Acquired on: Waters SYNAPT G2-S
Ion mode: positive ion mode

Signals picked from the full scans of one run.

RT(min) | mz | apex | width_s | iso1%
0.38 | 425.227 | 7.6e3 | 15 | -
0.38 | 436.756 | 7.1e3 | 7 | -
0.38 | 615.230 | 7.0e3 | 7 | -
0.38 | 503.272 | 6.8e3 | 26 | -
0.38 | 455.082 | 6.7e3 | 5 | -
0.38 | 324.327 | 6.6e3 | 29 | -
0.38 | 206.082 | 6.6e3 | 17 | -
0.38 | 799.348 | 6.3e3 | 5 | -
0.38 | 176.975 | 5.9e3 | 6 | -
0.38 | 235.127 | 5.9e3 | 9 | -
0.38 | 436.783 | 5.5e3 | 13 | -
0.40 | 437.264 | 2.6e7 | 36 | -
0.40 | 438.266 | 1.8e7 | 28 | 39
0.40 | 461.251 | 3.1e5 | 41 | 22
0.40 | 437.997 | 2.5e5 | 18 | -
0.40 | 437.918 | 2.4e5 | 18 | -
0.40 | 437.752 | 2.4e5 | 18 | 31
0.40 | 437.833 | 1.7e5 | 5 | -
0.40 | 963.412 | 1.6e5 | 15 | 70
0.40 | 437.595 | 8.7e4 | 22 | -
0.40 | 393.136 | 7.1e4 | 10 | 24
0.40 | 438.522 | 6.8e4 | 18 | 61
0.40 | 439.302 | 4.9e4 | 23 | -
0.40 | 438.557 | 4.7e4 | 22 | -
0.40 | 674.363 | 4.1e4 | 16 | 105
0.40 | 315.194 | 3.5e4 | 14 | 25
0.40 | 437.056 | 3.3e4 | 8 | -
0.40 | 447.247 | 2.4e4 | 17 | 42
0.40 | 238.109 | 2.4e4 | 29 | -
0.40 | 527.158 | 2.1e4 | 20 | 43
0.40 | 456.236 | 2.0e4 | 22 | 68
0.40 | 438.722 | 2.0e4 | 16 | 69
0.40 | 439.074 | 1.4e4 | 19 | 81
0.40 | 439.723 | 1.3e4 | 13 | -
0.40 | 463.266 | 1.3e4 | 11 | -
0.40 | 178.991 | 1.2e4 | 10 | -
0.40 | 992.432 | 1.2e4 | 10 | 60
0.40 | 453.258 | 1.1e4 | 18 | -
0.40 | 437.002 | 1.1e4 | 22 | -
0.40 | 260.184 | 1.1e4 | 13 | -
0.40 | 436.745 | 1.1e4 | 23 | -
0.40 | 1119.372 | 1.1e4 | 8 | 74
0.40 | 279.113 | 1.0e4 | 13 | -
0.40 | 436.107 | 9.6e3 | 5 | -
0.40 | 463.225 | 9.6e3 | 8 | 91
0.40 | 465.187 | 8.9e3 | 9 | -
0.40 | 349.132 | 8.9e3 | 14 | -
0.40 | 440.300 | 8.7e3 | 14 | -
0.40 | 363.791 | 8.5e3 | 13 | -
0.40 | 575.143 | 8.4e3 | 23 | -
0.40 | 451.135 | 8.1e3 | 14 | -
0.40 | 436.161 | 8.0e3 | 18 | -
0.40 | 440.108 | 8.0e3 | 12 | -
0.40 | 181.066 | 7.8e3 | 14 | -
0.40 | 353.059 | 7.7e3 | 18 | -
0.40 | 578.190 | 7.0e3 | 19 | -
0.40 | 440.321 | 6.0e3 | 21 | -
0.40 | 635.370 | 5.9e3 | 98 | -
0.40 | 147.081 | 5.8e3 | 7 | -
0.40 | 970.408 | 5.7e3 | 24 | -
0.40 | 292.043 | 5.5e3 | 5 | -
0.40 | 467.720 | 5.0e3 | 5 | -
0.41 | 438.941 | 7.6e4 | 18 | -
0.41 | 438.960 | 3.2e4 | 12 | -
0.41 | 568.205 | 2.9e4 | 22 | 42
0.41 | 439.034 | 2.1e4 | 6 | -
0.41 | 437.033 | 1.9e4 | 9 | -
0.41 | 437.010 | 1.9e4 | 13 | -
0.41 | 439.526 | 1.7e4 | 13 | -
0.41 | 475.246 | 1.4e4 | 14 | 47
0.41 | 439.554 | 1.4e4 | 16 | 88
0.41 | 436.906 | 1.1e4 | 13 | -
0.41 | 436.985 | 1.1e4 | 23 | -
0.41 | 436.798 | 1.0e4 | 10 | -
0.41 | 521.283 | 7.5e3 | 24 | -
0.41 | 277.180 | 7.4e3 | 9 | -
0.41 | 307.136 | 7.0e3 | 17 | -
0.41 | 436.869 | 6.5e3 | 12 | -
0.41 | 423.143 | 6.1e3 | 11 | -
0.41 | 292.203 | 5.5e3 | 8 | -
0.41 | 369.385 | 4.7e3 | 9 | -
0.43 | 438.155 | 9.2e4 | 20 | 29
0.43 | 439.232 | 5.1e4 | 24 | -
0.43 | 437.169 | 4.5e4 | 19 | -
0.43 | 437.816 | 4.5e4 | 19 | 85
0.43 | 438.671 | 3.5e4 | 19 | -
0.43 | 438.126 | 3.3e4 | 21 | -
0.43 | 438.877 | 2.7e4 | 19 | 35
0.43 | 435.247 | 1.9e4 | 17 | -
0.43 | 502.184 | 1.4e4 | 34 | -
0.43 | 522.200 | 1.3e4 | 10 | -
0.43 | 971.408 | 9.5e3 | 19 | 87
0.43 | 436.967 | 9.2e3 | 23 | -
0.43 | 436.938 | 8.8e3 | 12 | -
0.43 | 409.268 | 8.5e3 | 19 | -
0.43 | 439.647 | 8.0e3 | 12 | -
0.43 | 422.270 | 7.5e3 | 24 | -
0.43 | 436.844 | 7.5e3 | 14 | -
0.43 | 436.882 | 7.1e3 | 19 | -
0.43 | 536.187 | 6.9e3 | 21 | -
